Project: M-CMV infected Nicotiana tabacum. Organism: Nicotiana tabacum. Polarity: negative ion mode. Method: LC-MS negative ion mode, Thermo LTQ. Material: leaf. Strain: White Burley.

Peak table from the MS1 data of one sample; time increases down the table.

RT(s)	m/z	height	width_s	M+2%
315	529.3	2.4e3	3	-
315	489.7	2.3e3	3	-
315	388.6	2.2e3	5	-
315	406.4	2.0e3	7	-
315	434.7	1.0e3	6	-
315	890.1	9.6e2	7	-
315	424.5	9.3e2	5	-
315	924.3	7.6e2	4	-
316	323.3	5.5e3	2	-
316	698.7	4.0e3	5	-
316	359.3	3.8e3	10	-
316	371.3	1.9e3	6	-
316	412.4	1.5e3	5	-
316	737.7	9.0e2	3	-
316	545.3	7.9e2	3	-
316	354.6	2.0e3	4	-
316	416.3	1.6e3	2	-
316	774.6	1.4e3	3	-
316	809.6	1.3e3	5	-
316	210.1	1.1e3	12	-
316	834.2	1.1e3	7	-
316	484.5	1.0e3	3	-
316	557.4	9.2e2	14	-
317	506.5	2.1e3	3	-
317	563.1	1.9e3	4	-
317	86.2	1.7e3	10	-
317	380.5	1.2e3	6	-
317	689.1	1.1e3	7	-
317	208.1	1.0e3	5	-
317	514.2	9.4e2	5	-
317	370.4	8.5e2	3	-
317	784.6	7.4e2	5	-
317	285.3	4.2e3	4	-
317	594.2	4.2e3	2	-
317	662.4	3.1e3	5	-
317	308.3	2.8e3	2	-
317	198.2	2.8e3	6	-
317	508.6	2.3e3	2	-
317	465.2	1.6e3	2	-
317	274.2	1.6e3	4	-
